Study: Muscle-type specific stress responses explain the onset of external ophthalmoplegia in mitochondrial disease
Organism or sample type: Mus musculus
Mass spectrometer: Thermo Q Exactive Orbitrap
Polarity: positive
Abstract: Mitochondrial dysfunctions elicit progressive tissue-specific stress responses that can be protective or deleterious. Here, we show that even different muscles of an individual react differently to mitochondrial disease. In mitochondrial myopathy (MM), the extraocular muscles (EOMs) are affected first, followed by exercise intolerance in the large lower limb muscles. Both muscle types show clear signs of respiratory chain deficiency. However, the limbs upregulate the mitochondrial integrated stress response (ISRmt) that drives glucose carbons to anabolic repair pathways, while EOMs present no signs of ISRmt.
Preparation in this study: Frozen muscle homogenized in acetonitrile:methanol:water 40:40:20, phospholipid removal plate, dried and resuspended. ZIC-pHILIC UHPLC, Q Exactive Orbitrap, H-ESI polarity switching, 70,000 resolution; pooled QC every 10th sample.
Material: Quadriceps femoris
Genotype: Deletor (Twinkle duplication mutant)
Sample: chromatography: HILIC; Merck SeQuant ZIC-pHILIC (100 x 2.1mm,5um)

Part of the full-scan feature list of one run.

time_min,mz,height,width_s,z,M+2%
19.82,114.066,2.5e6,11,-,-
19.94,59.061,2.0e6,5,-,-
19.96,104.071,1.3e6,11,-,-
19.96,83.060,7.1e5,18,-,-
20.06,104.071,1.2e6,7,-,-
20.12,247.984,1.2e5,175,-,-
20.16,123.040,2.1e6,24,1,1
20.16,61.040,1.9e6,29,-,-
20.16,123.055,1.6e6,32,-,-
20.16,104.071,1.5e6,11,-,-
20.16,83.060,7.6e5,10,-,-
20.16,119.040,6.2e5,116,-,-
20.16,139.123,5.7e5,29,-,-
20.16,90.091,1.8e5,96,-,-
20.16,84.044,1.3e5,148,-,-
20.18,141.051,4.7e5,30,1,17
20.34,139.018,2.7e5,43,-,-
20.36,199.042,1.3e5,12,-,-
20.38,61.040,1.9e6,29,-,-
20.38,104.071,1.1e6,7,-,-
20.40,270.148,1.2e5,17,-,-
20.44,123.055,1.6e6,142,-,-
20.44,69.045,2.8e5,53,-,-
20.44,122.006,1.2e5,26,-,-
20.46,223.064,1.2e5,18,-,-
20.50,139.123,6.1e5,33,-,-
20.56,327.008,3.5e5,21,1,90
20.56,203.223,1.6e5,29,-,-
20.56,177.055,1.3e5,17,-,-
20.56,59.062,1.2e5,12,-,-
20.56,60.058,1.2e5,47,-,-
20.57,83.060,1.2e6,12,-,-
20.57,149.024,5.5e5,17,1,-
20.57,279.159,3.8e5,17,1,-
20.57,115.123,2.8e5,24,-,-
20.57,111.092,1.8e5,24,-,-
20.59,350.327,1.6e5,19,-,-
20.59,371.316,1.5e5,32,-,-
20.61,419.316,1.3e5,20,-,-
20.63,391.284,1.8e5,20,1,-
20.63,516.426,1.4e5,16,1,-
20.65,114.066,2.5e6,8,-,-
20.73,544.458,1.4e5,17,1,-
20.75,113.107,2.9e5,26,-,-
20.77,83.060,1.9e6,12,-,-
20.77,256.264,1.4e5,14,1,-
20.79,142.948,1.2e5,48,-,-
20.89,61.040,1.4e6,18,-,-
20.89,64.016,2.9e5,18,-,-
20.91,181.170,1.2e5,13,-,-
21.05,202.180,1.2e6,32,1,-
21.19,61.040,1.4e6,16,-,-
21.19,64.016,3.9e5,18,-,-
21.21,227.064,1.8e5,17,1,-
21.25,104.071,1.0e6,29,-,-
21.27,82.053,1.2e6,34,-,-
21.42,82.053,1.2e6,7,-,-
21.54,81.045,5.8e5,27,-,-
21.56,114.066,2.3e6,12,-,-
21.56,82.053,1.3e6,6,-,-
21.56,64.016,4.0e5,30,-,-
21.58,193.002,2.4e5,68,-,-
21.58,178.986,1.2e5,78,-,-
21.78,82.053,1.5e6,16,-,-
21.78,61.040,1.5e6,23,-,-
21.80,74.097,2.7e6,4,-,-
21.80,139.988,2.1e5,55,-,-
21.88,82.053,1.9e6,10,-,-
21.88,61.040,1.7e6,22,-,-
21.88,104.071,1.1e6,36,-,-
21.88,64.016,7.0e5,41,-,-
21.88,81.045,6.8e5,14,-,-
21.90,61.040,1.5e6,4,-,-
22.08,114.066,1.8e6,5,-,-
22.14,59.061,2.7e6,10,-,-
22.16,104.071,1.0e6,19,-,-
22.16,81.045,6.8e5,25,-,-
22.28,59.061,2.6e6,13,-,-
22.28,74.097,2.5e6,7,-,-
22.28,82.053,1.5e6,10,-,-
22.48,114.066,2.3e6,24,-,-
22.48,81.045,6.9e5,12,-,-
22.50,74.097,2.4e6,5,-,-
22.50,59.061,2.4e6,5,-,-
22.56,59.061,2.6e6,11,-,-
22.58,114.066,2.3e6,6,-,-
22.58,82.053,1.8e6,17,-,-
22.62,61.040,1.7e6,46,-,-
22.62,104.071,9.7e5,22,-,-
22.62,81.045,7.7e5,14,-,-
22.62,62.982,3.9e5,59,-,-
22.74,59.061,2.3e6,16,-,-
22.74,82.053,1.9e6,7,-,-
22.74,104.071,1.0e6,29,-,-
22.94,74.097,2.3e6,6,-,-
22.94,114.066,2.1e6,13,-,-
22.94,123.055,9.9e5,29,-,-
22.96,81.045,6.6e5,22,-,-
23.04,114.066,1.9e6,11,-,-
23.04,62.982,4.6e5,12,-,-
23.14,64.016,7.5e5,46,-,-
23.23,74.097,2.4e6,22,-,-
23.23,114.066,1.9e6,24,-,-
23.23,104.071,9.1e5,6,-,-
23.25,64.016,8.1e5,6,-,-
23.47,104.071,9.1e5,16,-,-
23.47,81.045,6.8e5,27,-,-
23.73,74.097,2.4e6,11,-,-
23.73,104.071,1.0e6,13,-,-
23.73,81.045,7.2e5,13,-,-
